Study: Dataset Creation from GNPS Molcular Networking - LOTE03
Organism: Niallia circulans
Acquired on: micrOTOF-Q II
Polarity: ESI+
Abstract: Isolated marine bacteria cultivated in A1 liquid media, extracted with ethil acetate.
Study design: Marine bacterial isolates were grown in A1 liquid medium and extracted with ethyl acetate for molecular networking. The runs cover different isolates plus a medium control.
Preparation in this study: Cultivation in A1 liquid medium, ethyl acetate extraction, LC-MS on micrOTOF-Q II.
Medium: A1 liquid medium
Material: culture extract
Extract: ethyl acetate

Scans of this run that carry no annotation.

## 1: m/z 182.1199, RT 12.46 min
94.0769 9.0 / 96.0799 18.1 / 103.0346 13.0 / 104.0445 14.4 / 104.9015 10.5 / 105.0687 100.0 / 106.0631 23.5 / 107.0776 19.9 / 108.0618 6.1 / 120.0742 10.5 / 122.0853 11.6 / 123.0932 12.3 / 135.0431 10.8 / 145.0698 9.4

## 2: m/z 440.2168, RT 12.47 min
105.0752 5.5 / 130.0642 5.7 / 277.0630 5.7 / 287.1465 5.0 / 293.1572 5.4 / 294.1454 5.3 / 305.1899 5.5 / 315.2309 5.7 / 346.1235 5.3 / 367.2183 13.8 / 369.2360 22.6 / 380.3297 20.4 / 385.2344 11.1 / 387.2652 6.3 / 387.3538 5.1 / 406.2760 5.2 / 438.2708 10.9 / 440.2159 100.0

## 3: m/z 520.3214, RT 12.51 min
105.0579 16.8 / 302.1253 14.3 / 315.1220 11.4 / 316.1393 11.4 / 317.2289 12.3 / 335.2331 32.3 / 341.1754 14.0 / 342.1320 16.9 / 465.2878 14.0 / 484.3161 20.4 / 485.1729 15.2 / 485.2883 12.2 / 502.3134 54.0 / 503.1760 12.9 / 503.3196 12.6 / 504.1544 13.3 / 518.2668 38.8 / 520.3142 100.0

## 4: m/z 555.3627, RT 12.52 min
132.0694 4.2 / 315.1736 3.8 / 335.2412 5.2 / 353.2458 3.8 / 403.2322 3.8 / 421.2578 4.0 / 466.3022 6.3 / 484.2904 7.2 / 502.3146 39.1 / 503.3198 10.1 / 504.3133 7.4 / 520.3237 100.0 / 521.3263 32.1 / 523.3079 4.8 / 535.2078 3.9 / 536.3143 11.9 / 537.3014 5.2 / 538.3218 6.3

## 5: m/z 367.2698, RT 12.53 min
103.0440 14.1 / 105.0676 100.0 / 107.0453 18.6 / 289.0860 12.3 / 293.2166 12.7 / 303.1362 11.9 / 316.0648 15.8 / 322.1178 19.7 / 324.1146 14.8 / 331.1139 11.9 / 333.2198 50.8 / 347.1505 14.7 / 349.2137 15.0 / 350.1584 13.9 / 351.0889 92.4 / 351.2130 19.5 / 352.2462 13.1 / 365.1800 33.6

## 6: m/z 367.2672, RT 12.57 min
105.0670 56.8 / 107.0692 10.9 / 135.0482 8.7 / 263.0857 48.1 / 264.0872 10.9 / 281.0910 25.9 / 289.1924 11.6 / 291.0775 42.1 / 309.0886 100.0 / 310.0743 20.7 / 324.0900 8.6 / 331.1499 8.5 / 333.2272 62.3 / 348.0757 10.0 / 350.1295 12.1 / 351.0927 18.1 / 352.1414 14.3 / 365.1898 29.8

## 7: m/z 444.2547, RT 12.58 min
105.0644 12.0 / 119.0322 7.5 / 275.1947 7.4 / 291.1960 8.9 / 304.1175 6.0 / 309.1556 8.3 / 369.1077 5.9 / 371.2280 6.0 / 380.3326 19.1 / 381.3258 8.8 / 384.3234 7.3 / 397.3231 10.9 / 408.2238 8.0 / 426.2505 16.0 / 427.1822 8.8 / 428.2462 9.2 / 442.2103 9.6 / 444.2542 100.0

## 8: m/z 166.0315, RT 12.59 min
103.0505 13.3 / 104.0576 2.4 / 105.0673 100.0 / 106.0711 14.8

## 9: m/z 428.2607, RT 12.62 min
103.0487 35.2 / 107.0717 44.7 / 108.0462 39.2 / 136.0579 100.0 / 271.1054 36.1 / 275.2262 41.1 / 288.1175 35.6 / 292.2044 74.0 / 296.1019 41.1 / 312.1208 45.2 / 313.0994 44.7 / 340.1061 41.1 / 383.2515 39.2 / 409.1641 77.2 / 410.1825 45.2 / 411.1342 40.6 / 412.3146 38.3 / 426.2651 59.8

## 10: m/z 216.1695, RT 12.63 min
91.0462 51.0 / 92.0185 13.1 / 96.9733 3.8 / 102.0349 7.6 / 103.0478 58.3 / 104.0492 26.1 / 105.0313 100.0 / 107.0766 12.1 / 108.1241 5.4 / 109.0887 11.8 / 113.0631 10.5 / 115.0445 20.7 / 118.0601 10.8 / 119.0440 16.2 / 123.1146 2.5 / 129.0035 4.5 / 129.0687 7.3

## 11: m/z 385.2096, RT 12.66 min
96.0406 14.4 / 103.0501 9.1 / 105.0684 24.0 / 106.0568 5.7 / 108.0428 29.9 / 109.0507 9.9 / 110.0496 6.2 / 117.0897 20.0 / 120.0735 7.5 / 122.0712 7.8 / 130.0639 7.3 / 272.1592 6.8 / 338.1123 8.4 / 367.2055 100.0 / 368.2107 39.6 / 369.2158 9.0 / 383.1739 8.9 / 385.2073 19.9

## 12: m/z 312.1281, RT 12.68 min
101.0534 27.4 / 105.0697 29.0 / 112.0491 16.7 / 135.0642 19.0 / 139.0450 15.1 / 264.1293 16.4 / 266.1436 15.6 / 267.1251 21.0 / 268.1404 15.1 / 284.1409 22.6 / 292.1100 17.2 / 293.1122 40.3 / 294.1049 20.8 / 294.2115 21.3 / 295.1502 21.3 / 296.0959 14.1 / 310.2232 18.2 / 312.1255 100.0

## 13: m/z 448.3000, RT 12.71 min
105.0645 16.8 / 136.0610 45.5 / 288.1299 11.9 / 295.2368 21.1 / 337.2444 15.2 / 342.1350 10.0 / 355.1538 12.1 / 358.1796 18.2 / 414.1852 11.2 / 414.2989 17.8 / 429.1320 19.7 / 429.2787 12.8 / 430.1077 11.1 / 430.2887 38.1 / 431.2808 14.2 / 432.2906 10.4 / 446.1407 18.6 / 446.2773 100.0

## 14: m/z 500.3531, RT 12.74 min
105.0654 8.3 / 307.1064 6.1 / 318.1559 11.5 / 336.1701 12.3 / 337.2591 13.1 / 338.2617 9.9 / 363.1274 6.3 / 393.1713 6.4 / 429.2979 100.0 / 430.2986 34.1 / 437.1544 7.9 / 447.3049 74.1 / 448.2969 17.4 / 456.1983 6.7 / 480.1972 6.7 / 482.1893 7.2 / 484.1900 7.1 / 498.2009 10.3

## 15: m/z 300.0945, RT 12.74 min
91.0264 16.2 / 95.0147 14.9 / 96.0777 12.0 / 103.0397 24.6 / 105.0632 93.2 / 118.0569 14.2 / 122.0857 13.9 / 140.0466 42.7 / 162.0408 15.9 / 254.0993 16.2 / 255.1517 22.3 / 281.2325 13.6 / 282.0916 53.1 / 282.2597 12.9 / 283.1179 17.8 / 284.1481 45.6 / 298.1677 56.9 / 300.0909 100.0

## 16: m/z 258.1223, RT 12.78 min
91.0489 6.0 / 96.0390 6.4 / 97.0126 11.3 / 98.0008 6.3 / 99.0174 29.1 / 103.0706 4.2 / 105.0618 20.6 / 106.0816 4.7 / 110.9850 17.8 / 112.0212 18.2 / 113.0263 73.1 / 114.0277 13.5 / 126.0329 100.0 / 127.0495 6.3 / 144.0473 7.6 / 158.1063 3.6 / 249.0950 4.7 / 256.1002 3.6

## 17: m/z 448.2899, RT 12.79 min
105.0638 3.7 / 109.0527 2.5 / 128.0723 2.3 / 136.0585 9.0 / 270.1096 2.3 / 272.1425 2.6 / 284.1368 3.6 / 286.1165 2.4 / 295.1158 2.4 / 312.1256 3.2 / 315.2049 2.8 / 332.1575 2.3 / 343.0688 2.3 / 390.1025 2.4 / 430.1202 4.3 / 430.2733 12.3 / 446.2687 23.3 / 448.2916 100.0

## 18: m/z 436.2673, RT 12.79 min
105.0523 21.0 / 124.0381 29.0 / 264.0771 22.7 / 275.1951 24.0 / 295.1393 24.3 / 324.1161 18.2 / 330.1635 19.3 / 355.1008 19.3 / 374.1777 23.2 / 385.2368 34.8 / 389.1435 22.7 / 392.1556 19.9 / 400.0905 23.5 / 418.1658 21.3 / 419.1686 30.1 / 420.2006 20.2 / 421.1398 29.0 / 434.2668 100.0

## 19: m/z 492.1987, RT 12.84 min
105.0685 27.4 / 120.0715 28.9 / 122.0625 19.8 / 137.0528 77.1 / 267.0834 21.5 / 268.0839 22.4 / 269.1100 23.9 / 275.1922 32.4 / 311.1160 24.3 / 327.1327 27.0 / 338.1288 23.4 / 353.1826 21.2 / 448.1390 21.2 / 475.2089 32.7 / 476.2689 21.0 / 489.2365 49.2 / 490.2391 91.9 / 492.2040 100.0

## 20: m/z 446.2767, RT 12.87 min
95.0452 0.8 / 105.0669 1.7 / 111.0471 1.2 / 119.0341 1.0 / 121.0661 1.0 / 136.0598 13.8 / 137.0523 0.8 / 275.2011 0.8 / 293.2109 20.4 / 294.2093 2.6 / 295.2144 0.8 / 296.0974 0.8 / 311.2217 1.5 / 428.2628 5.8 / 430.2772 0.8 / 444.2451 1.4 / 444.3556 0.9 / 446.2740 100.0

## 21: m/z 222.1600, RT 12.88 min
91.0473 16.6 / 93.0618 5.2 / 102.0419 9.4 / 103.0503 100.0 / 104.0530 13.2 / 105.0655 7.4 / 107.0577 3.2 / 121.0622 85.0 / 122.0671 7.6 / 135.0875 4.8 / 138.0891 12.7

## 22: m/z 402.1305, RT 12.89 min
298.1217 5.5 / 326.1182 10.0 / 384.1221 100.0 / 385.1257 24.0 / 386.1276 4.9 / 402.1350 15.9

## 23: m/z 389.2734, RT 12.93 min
101.0533 31.7 / 105.0634 15.3 / 115.0480 15.5 / 271.1912 15.8 / 291.2301 18.9 / 303.1854 16.2 / 307.2340 23.8 / 308.2512 18.3 / 335.2168 37.7 / 336.2229 17.4 / 353.2437 100.0 / 354.2548 16.4 / 362.1515 20.2 / 371.2485 73.8 / 372.1581 17.0 / 372.2625 20.0 / 373.1779 19.1 / 387.2179 16.0

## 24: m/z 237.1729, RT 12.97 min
91.0530 3.4 / 92.0409 7.1 / 93.0384 6.1 / 94.0479 3.3 / 103.0456 3.6 / 105.0644 9.5 / 106.0736 3.6 / 107.0564 82.6 / 108.0656 100.0 / 109.0703 40.3 / 120.0712 3.9 / 121.0710 25.7 / 125.0645 8.8 / 127.0843 4.0 / 133.0697 5.8 / 147.0909 8.8 / 191.1608 4.5 / 219.1352 5.0

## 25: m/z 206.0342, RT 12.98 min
101.0194 5.0 / 103.0474 19.6 / 105.0676 100.0 / 105.8887 2.1 / 106.0611 5.0 / 107.1332 3.9 / 111.9848 5.9 / 116.0419 5.8 / 121.0250 18.5 / 128.0668 6.7 / 129.0595 5.5 / 129.9940 6.4 / 130.0585 4.7 / 137.0375 5.3 / 154.0987 5.6

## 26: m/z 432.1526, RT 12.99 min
103.0577 6.9 / 105.0605 8.2 / 270.1316 6.2 / 293.2049 14.3 / 300.1103 8.3 / 316.1452 6.4 / 386.1481 7.0 / 386.2345 7.0 / 388.2051 7.0 / 396.2216 9.5 / 397.1965 6.4 / 398.3187 7.6 / 404.1823 5.8 / 414.1329 100.0 / 415.1305 40.4 / 416.1227 6.5 / 430.1142 7.0 / 430.3087 48.3

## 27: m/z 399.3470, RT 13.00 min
91.0476 2.2 / 98.0924 72.7 / 99.0937 8.6 / 105.0646 4.6 / 107.0813 3.7 / 109.0973 4.4 / 119.0811 3.0 / 121.0960 3.3 / 126.1240 12.4 / 131.0810 3.5 / 133.0981 5.8 / 145.0990 4.4 / 147.1147 4.0 / 157.0997 5.9 / 159.1150 5.2 / 382.3101 5.9 / 383.3154 2.8 / 399.3451 100.0

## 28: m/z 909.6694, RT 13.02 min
398.3399 63.0 / 399.3419 100.0 / 400.3454 43.8 / 401.3468 4.4 / 448.2838 4.7 / 449.1588 2.6 / 449.2824 4.7

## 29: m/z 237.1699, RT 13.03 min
91.0520 9.5 / 95.0580 11.9 / 103.0590 7.9 / 105.0754 13.2 / 107.0520 92.9 / 108.0634 100.0 / 109.0699 38.7 / 111.0635 8.7 / 120.0555 8.1 / 120.0984 8.3 / 121.0788 20.0 / 122.0887 15.6 / 123.0790 9.5 / 125.0627 9.5 / 131.0446 15.4 / 135.0940 20.8 / 154.0673 8.5 / 219.1355 8.5

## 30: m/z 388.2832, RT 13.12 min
105.0715 72.8 / 106.0696 35.9 / 107.0408 26.9 / 284.0967 28.2 / 285.2518 25.8 / 297.0991 24.2 / 317.2186 45.0 / 331.1535 25.5 / 335.2244 100.0 / 344.1860 35.9 / 351.2411 61.8 / 353.2270 24.5 / 369.1337 53.7 / 369.2469 44.6 / 370.1334 37.9 / 371.2549 35.2 / 372.2129 24.8 / 386.1512 56.7

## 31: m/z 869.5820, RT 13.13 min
123.1208 28.3 / 264.0822 27.8 / 317.2299 27.3 / 335.2264 27.3 / 355.2444 35.4 / 371.2540 37.9 / 406.2701 30.3 / 407.1485 51.0 / 409.1468 31.3 / 410.2773 38.4 / 428.2902 30.3 / 446.2751 55.0 / 448.2762 33.3 / 464.2879 100.0 / 465.3018 44.9 / 467.2158 39.4 / 467.3419 28.8 / 756.8041 27.8

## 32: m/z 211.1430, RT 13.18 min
93.0672 35.0 / 94.0427 13.7 / 97.0606 36.7 / 98.0545 100.0 / 103.0466 85.4 / 105.0627 68.8 / 106.0638 17.9 / 107.0387 12.9 / 108.1010 20.8 / 109.0677 17.1 / 111.0064 20.0 / 114.0840 14.2 / 115.0519 55.4 / 119.0998 13.7 / 122.0679 17.1 / 127.0876 20.0 / 133.0735 18.3 / 148.0882 14.6

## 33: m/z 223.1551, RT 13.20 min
91.0498 23.1 / 94.0582 39.8 / 103.0503 18.5 / 105.0615 59.0 / 106.0646 23.7 / 107.0579 39.1 / 108.0803 23.1 / 109.0705 10.8 / 110.0908 18.4 / 119.0542 8.0 / 120.0778 13.6 / 121.0722 100.0 / 122.0836 42.3 / 133.0820 21.1 / 134.0883 14.7 / 135.0875 30.0 / 144.0914 8.0 / 146.0793 8.1

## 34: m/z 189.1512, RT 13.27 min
103.0501 20.7 / 104.0562 11.7 / 105.0664 100.0 / 110.1246 6.5 / 116.0446 8.7

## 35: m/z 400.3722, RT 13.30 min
98.0904 41.9 / 105.0665 8.4 / 126.1222 3.5 / 398.3409 100.0

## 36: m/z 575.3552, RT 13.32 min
97.0271 4.6 / 105.0635 4.5 / 110.0675 7.9 / 312.0924 5.2 / 313.1248 4.4 / 339.1343 5.2 / 351.2253 5.6 / 364.1025 5.2 / 368.2198 5.1 / 414.3415 21.8 / 415.3383 4.6 / 440.1158 4.6 / 555.2650 4.2 / 556.2985 5.5 / 559.1542 6.0 / 560.2458 6.4 / 573.2565 11.2 / 575.3535 100.0

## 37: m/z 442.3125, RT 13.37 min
95.0763 30.2 / 105.0681 20.5 / 107.0823 9.1 / 109.1010 10.8 / 291.1887 16.0 / 312.0905 9.7 / 312.2006 10.8 / 335.2390 13.5 / 353.2437 51.6 / 354.2476 15.1 / 369.2462 16.5 / 371.2551 100.0 / 372.2477 18.7 / 389.2659 89.1 / 390.2798 9.1 / 398.1786 10.5 / 424.2024 16.0 / 440.1927 23.8

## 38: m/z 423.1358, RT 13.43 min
105.0603 4.9 / 109.0995 3.3 / 266.1223 4.2 / 277.2163 7.3 / 295.2226 5.7 / 302.1425 3.1 / 341.2425 4.0 / 369.2384 6.6 / 370.2624 4.4 / 371.1176 8.4 / 387.2592 9.9 / 395.1358 3.8 / 405.1177 3.6 / 405.2603 3.7 / 406.1598 3.2 / 408.1854 7.9 / 421.1972 5.2 / 423.1379 100.0

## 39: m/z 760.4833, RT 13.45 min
145.0959 5.6 / 325.1061 20.6 / 383.3300 100.0 / 384.3299 50.6 / 385.3403 8.7 / 391.1205 5.0 / 401.3372 71.4 / 402.3421 31.9 / 403.3398 5.5 / 423.1575 5.6 / 427.2651 8.3 / 431.1674 5.1 / 433.1581 6.2 / 446.1751 5.6 / 545.3820 40.5 / 546.3833 14.8 / 563.3820 9.3 / 743.3577 7.9

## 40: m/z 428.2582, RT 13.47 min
98.0909 2.5 / 103.0419 3.7 / 105.0674 15.3 / 120.0767 4.9 / 136.0679 4.5 / 277.2044 5.0 / 290.1607 7.7 / 295.2226 4.9 / 341.1149 2.7 / 353.1064 2.8 / 373.1467 2.5 / 379.1059 2.7 / 383.1395 2.7 / 390.2577 3.3 / 409.1725 3.0 / 410.2328 4.6 / 426.2448 9.5 / 428.2634 100.0

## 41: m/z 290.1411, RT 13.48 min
91.0506 45.3 / 93.0649 30.7 / 95.0798 45.3 / 99.0248 29.3 / 103.0487 73.3 / 104.0542 30.7 / 105.0673 100.0 / 107.0498 34.7 / 109.0868 40.0 / 120.0852 30.0 / 132.0556 29.3 / 133.0697 32.0 / 144.0802 30.0 / 175.0788 30.7 / 272.0836 29.3 / 274.1065 35.3 / 275.2092 34.7 / 288.1526 76.7

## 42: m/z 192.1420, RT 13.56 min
103.0508 18.5 / 104.0546 2.7 / 105.0683 100.0 / 106.0712 11.5 / 122.0939 7.6

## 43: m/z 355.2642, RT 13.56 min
103.0508 6.7 / 105.0672 100.0 / 106.0709 8.9 / 122.0938 11.3 / 355.2629 14.0

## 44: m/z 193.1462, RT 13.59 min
102.0411 2.8 / 103.0507 75.6 / 104.0536 9.5 / 105.0691 100.0 / 106.0701 52.5 / 107.0719 2.0 / 122.0933 43.0 / 123.0963 5.0

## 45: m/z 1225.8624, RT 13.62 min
337.2512 4.6 / 338.2494 2.4 / 355.2620 100.0 / 356.2632 29.2 / 357.2754 3.6 / 373.2729 79.9 / 374.2733 22.9 / 375.2810 3.4 / 391.2791 12.0 / 392.2834 2.6 / 799.5715 5.0 / 800.5676 3.4 / 817.5797 79.6 / 818.5812 41.7 / 819.5896 13.2 / 820.5892 4.2

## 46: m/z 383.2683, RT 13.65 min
103.0505 54.3 / 104.0532 4.9 / 105.0694 100.0 / 106.0706 62.2 / 120.0761 2.4 / 122.0924 99.6 / 123.0949 17.0 / 192.1478 60.0 / 193.1457 53.1 / 194.1449 3.0

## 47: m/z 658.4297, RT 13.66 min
105.0341 24.1 / 120.0769 100.0 / 136.0581 7.4 / 250.1404 7.4 / 276.0991 13.1 / 348.1842 7.3 / 355.2562 40.7 / 356.2577 13.5 / 373.2803 35.7 / 374.2817 10.0 / 391.2791 20.6 / 392.2746 7.2 / 412.2705 20.3 / 426.3254 21.9 / 428.2701 10.8 / 430.3008 23.8 / 431.2996 9.3 / 639.3571 7.2

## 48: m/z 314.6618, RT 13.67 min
104.0462 10.7 / 105.0629 30.6 / 111.0563 4.7 / 122.0895 5.3 / 124.0649 19.9 / 197.1041 6.5 / 249.0487 4.7 / 269.0417 7.9 / 269.1358 8.1 / 278.2383 5.3 / 280.1053 5.0 / 283.0327 5.8 / 288.0967 6.4 / 296.1140 5.8 / 298.0490 32.4 / 298.1599 10.2 / 299.0515 7.0 / 313.0735 100.0

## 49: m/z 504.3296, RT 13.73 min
105.0646 100.0 / 299.1145 24.5 / 311.0901 36.7 / 314.1622 23.3 / 337.2440 67.4 / 361.0767 36.7 / 372.1403 24.1 / 374.1629 31.0 / 375.1655 29.4 / 440.1935 31.8 / 460.2475 22.9 / 468.3196 38.4 / 469.2076 25.7 / 469.2973 23.3 / 487.2691 26.5 / 501.2795 28.2 / 502.2672 50.6 / 502.4779 32.7

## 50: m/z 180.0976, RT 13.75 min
103.0502 29.0 / 104.0574 4.0 / 105.0682 100.0 / 106.0668 17.5 / 112.0387 3.5 / 138.0460 2.1

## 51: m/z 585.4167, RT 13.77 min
105.0624 17.9 / 309.1179 12.5 / 319.2461 16.5 / 395.1623 16.5 / 396.1120 12.1 / 405.2212 19.1 / 420.1490 12.2 / 468.3040 18.9 / 469.3026 14.7 / 486.3181 100.0 / 487.3215 38.6 / 504.3348 41.2 / 505.3303 18.1 / 522.3412 61.4 / 523.3539 10.7 / 540.3483 41.5 / 541.3715 13.5 / 583.2999 20.4

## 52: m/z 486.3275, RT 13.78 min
105.0670 100.0 / 259.1263 36.8 / 289.1089 37.4 / 297.1667 39.9 / 339.1342 47.2 / 340.0972 35.0 / 341.1497 48.5 / 347.0804 48.5 / 349.2082 35.0 / 374.1820 37.4 / 397.1649 38.0 / 415.1763 35.6 / 423.2241 40.5 / 444.2717 36.2 / 467.2719 34.3 / 468.1514 39.9 / 468.2382 39.3 / 484.2590 74.8

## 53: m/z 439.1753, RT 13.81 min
105.0679 20.5 / 115.0492 3.6 / 128.0485 9.3 / 133.0613 3.7 / 269.1711 3.3 / 292.1038 3.3 / 308.1214 3.8 / 333.2174 4.2 / 349.2015 3.2 / 351.2361 7.5 / 353.2447 22.3 / 369.2440 7.5 / 371.2474 10.2 / 387.2470 13.0 / 401.2139 3.4 / 408.8110 3.3 / 419.1425 3.4 / 439.1751 100.0

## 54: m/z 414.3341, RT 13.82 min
95.0275 1.0 / 95.0795 1.5 / 105.0672 4.2 / 119.0800 1.0 / 124.1031 1.0 / 272.2179 0.9 / 284.2069 1.2 / 289.1877 1.0 / 367.1564 1.1 / 379.2163 1.5 / 380.2402 0.9 / 382.3111 1.1 / 396.1884 1.9 / 396.3291 2.9 / 397.3206 2.2 / 398.1611 1.1 / 412.3038 5.4 / 414.3358 100.0

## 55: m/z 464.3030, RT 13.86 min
103.0508 10.6 / 105.0679 28.3 / 136.0776 8.6 / 137.0530 11.0 / 272.1218 8.3 / 335.2354 66.2 / 336.2355 12.7 / 353.2465 30.2 / 410.2641 84.4 / 411.2624 16.9 / 412.2729 15.9 / 428.2752 89.0 / 429.2855 33.0 / 430.2934 17.1 / 444.2537 10.2 / 446.2829 17.3 / 462.2736 100.0 / 464.2973 18.0

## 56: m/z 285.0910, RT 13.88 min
96.0383 100.0 / 107.0831 5.0 / 112.0008 11.4 / 115.0445 8.0 / 124.0267 5.7 / 126.0224 6.2 / 128.0583 8.2 / 129.9953 7.8 / 131.9941 6.2 / 138.0650 8.0 / 154.0309 11.4 / 172.0095 5.0 / 268.0589 8.2 / 269.3051 2.7 / 283.1859 8.4

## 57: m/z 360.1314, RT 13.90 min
103.0550 39.2 / 104.0651 41.0 / 105.0667 83.1 / 106.0709 100.0 / 107.0785 26.6 / 115.0523 62.6 / 154.0749 29.1 / 257.1088 24.1 / 284.1169 23.4 / 292.0421 24.8 / 310.1106 21.9 / 313.1494 28.1 / 325.2134 22.7 / 343.1638 24.5 / 344.1800 36.0 / 358.1199 50.7 / 358.2521 38.5 / 360.1268 29.9

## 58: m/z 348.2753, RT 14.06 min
91.0459 16.0 / 93.0631 5.3 / 95.0822 16.7 / 99.0801 4.3 / 105.0633 13.1 / 107.0800 12.4 / 109.0904 4.5 / 111.0819 4.3 / 125.0944 6.7 / 135.1185 4.0 / 149.1351 4.2 / 275.1949 4.3 / 277.2148 100.0 / 278.2198 19.6 / 293.2088 5.5 / 295.2215 55.5 / 296.2266 11.7 / 333.1371 5.1

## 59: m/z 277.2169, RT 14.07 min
91.0446 100.0 / 95.0047 70.4 / 95.0883 33.3 / 100.0797 38.9 / 103.0416 76.9 / 105.0592 38.0 / 106.0682 25.0 / 110.1261 37.0 / 110.9949 28.7 / 113.0974 33.3 / 119.0718 40.7 / 164.9438 13.0 / 257.1891 27.8 / 259.1115 23.1 / 260.1272 34.3 / 261.1354 61.1 / 268.8564 13.0 / 275.1627 31.5

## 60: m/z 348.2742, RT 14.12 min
91.0482 9.6 / 93.0638 5.7 / 95.0787 8.2 / 105.0674 10.8 / 107.0825 15.5 / 109.0981 40.3 / 111.0796 5.8 / 119.0809 4.7 / 121.0970 4.2 / 123.1082 3.0 / 125.0950 4.3 / 133.0967 3.3 / 155.1087 7.7 / 259.2082 4.6 / 277.2160 100.0 / 278.2177 16.4 / 295.2240 50.7 / 296.2256 12.5

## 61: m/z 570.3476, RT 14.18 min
105.0358 100.0 / 106.0322 8.2 / 107.0344 8.3 / 319.2480 8.9 / 337.2458 18.0 / 394.2717 80.3 / 395.2768 19.4 / 412.2867 32.1 / 430.2849 8.1 / 500.3286 9.4 / 516.3085 96.8 / 517.3109 34.4 / 518.3159 8.1 / 534.3260 91.2 / 535.3323 33.5 / 536.3353 9.4 / 552.3256 39.2 / 570.3411 34.6

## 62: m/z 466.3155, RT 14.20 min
105.0669 10.5 / 119.0826 9.2 / 316.1810 6.5 / 319.2388 18.8 / 335.2336 37.8 / 336.2380 17.9 / 337.2501 52.1 / 338.2541 13.4 / 353.2401 7.0 / 355.2632 8.7 / 410.2643 24.0 / 411.2724 7.5 / 412.2838 100.0 / 413.2853 22.7 / 428.2805 28.8 / 429.2907 6.8 / 430.2921 79.7 / 431.2984 18.3

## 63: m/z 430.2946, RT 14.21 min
103.0636 17.9 / 105.0611 64.1 / 136.0639 22.6 / 281.1681 12.9 / 319.2324 28.2 / 337.2512 68.2 / 338.2619 24.6 / 357.2265 19.6 / 371.1223 13.7 / 384.1554 18.3 / 387.1549 13.7 / 396.1783 15.7 / 410.2647 14.7 / 412.2774 100.0 / 413.1620 19.4 / 413.2944 33.3 / 414.2928 20.6 / 428.2772 68.0

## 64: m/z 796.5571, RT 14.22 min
319.2327 11.4 / 320.2356 4.2 / 331.0897 4.4 / 337.2553 25.8 / 338.2670 4.2 / 412.2824 17.3 / 413.2766 13.5 / 430.2943 94.6 / 431.2990 41.7 / 432.2869 9.0 / 448.3083 31.4 / 449.3039 19.9 / 450.3036 5.9 / 466.3139 100.0 / 467.3188 54.2 / 468.2304 8.1 / 468.3044 9.3 / 469.2125 6.0

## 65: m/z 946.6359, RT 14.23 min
319.2325 11.3 / 335.2324 12.1 / 337.2497 20.7 / 412.2782 54.8 / 413.2759 17.8 / 429.2747 13.3 / 430.2925 100.0 / 431.2955 47.0 / 449.2963 10.5 / 464.3047 11.6 / 466.3134 95.7 / 467.3095 35.7 / 481.3237 10.8 / 482.3266 26.6 / 483.3340 31.2 / 486.2854 23.4 / 931.6196 53.1 / 932.6304 21.8

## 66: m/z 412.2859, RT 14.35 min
95.0798 7.0 / 105.0641 13.5 / 109.1042 3.5 / 119.0928 4.0 / 293.2098 4.3 / 295.2492 8.7 / 302.1772 3.9 / 304.2029 3.3 / 319.2410 42.0 / 320.1326 3.5 / 320.2489 8.4 / 337.2547 88.9 / 338.2480 19.8 / 339.2503 3.2 / 365.1856 3.2 / 393.1889 4.0 / 410.2735 3.8 / 412.2816 100.0

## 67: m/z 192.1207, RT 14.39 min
103.0506 27.1 / 104.0545 3.1 / 105.0686 100.0 / 106.0703 17.5 / 122.0937 15.0

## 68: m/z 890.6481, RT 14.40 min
337.2558 30.0 / 338.2562 34.1 / 354.2751 13.2 / 355.2736 22.7 / 412.2775 72.5 / 413.2874 100.0 / 414.2946 50.9 / 430.2928 21.6 / 431.3007 28.6 / 449.2985 15.8 / 466.3136 73.7 / 467.3218 99.1 / 468.3215 40.4 / 483.3397 14.8 / 484.3476 31.9 / 874.6273 54.9 / 875.6290 65.9 / 876.6198 22.6

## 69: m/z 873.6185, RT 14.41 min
319.2450 13.2 / 320.2411 17.3 / 337.2497 38.0 / 338.2547 28.3 / 354.2734 16.7 / 355.2814 19.3 / 408.3068 29.3 / 409.3159 32.9 / 412.2810 55.6 / 413.2860 70.5 / 414.2905 21.3 / 430.2951 14.4 / 431.2995 23.0 / 448.3077 24.5 / 449.3093 27.3 / 466.3159 80.1 / 467.3169 100.0 / 468.3212 41.9

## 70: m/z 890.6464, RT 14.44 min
337.2509 34.4 / 338.2526 33.8 / 354.2790 16.1 / 355.2814 18.0 / 409.3068 15.1 / 412.2840 75.2 / 413.2884 100.0 / 414.2870 32.5 / 430.2999 23.9 / 431.2972 28.5 / 466.3114 51.8 / 467.3170 75.0 / 468.3154 27.9 / 483.3451 14.6 / 484.3443 22.0 / 874.6234 38.4 / 875.6219 58.3 / 876.6318 17.4

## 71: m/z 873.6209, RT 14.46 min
319.2419 16.5 / 320.2415 14.6 / 337.2520 49.6 / 338.2497 47.3 / 354.2781 32.3 / 355.2801 25.8 / 408.3078 37.4 / 409.3146 37.7 / 412.2806 64.7 / 413.2909 62.7 / 414.2951 28.6 / 430.2933 24.2 / 431.2938 30.3 / 448.3044 26.9 / 449.3063 21.8 / 466.3145 77.5 / 467.3166 100.0 / 468.3163 52.3

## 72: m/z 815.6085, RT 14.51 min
319.2433 22.3 / 337.2467 39.5 / 338.2483 21.3 / 352.1560 14.8 / 354.2780 51.5 / 355.2824 43.1 / 372.2880 18.2 / 390.2954 19.6 / 391.3091 16.7 / 408.3052 97.6 / 409.3037 61.0 / 412.2829 18.6 / 430.3046 21.9 / 448.3081 14.4 / 466.3079 53.9 / 467.3222 14.4 / 488.2932 100.0 / 489.2975 24.7

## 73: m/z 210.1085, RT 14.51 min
89.0360 15.1 / 98.0555 12.5 / 103.0416 6.4 / 105.0593 9.4 / 106.0692 8.5 / 108.0433 11.2 / 110.0771 9.8 / 114.0318 7.6 / 115.0523 100.0 / 116.0565 21.4 / 117.0536 39.8 / 118.0563 11.1 / 127.0406 11.1 / 128.0524 17.2 / 142.0598 15.6 / 157.0744 6.7 / 160.0760 5.8 / 181.0759 8.5

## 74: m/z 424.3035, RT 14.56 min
93.0591 4.5 / 105.0639 4.7 / 117.0698 7.1 / 119.0830 6.1 / 319.2466 9.1 / 337.2525 32.4 / 338.2669 4.7 / 353.2446 47.3 / 354.2763 47.4 / 355.2614 100.0 / 356.2624 17.2 / 371.2534 32.3 / 372.2833 25.0 / 373.2697 71.3 / 374.2743 11.2 / 389.2697 6.4 / 408.3058 8.0 / 422.2617 8.3
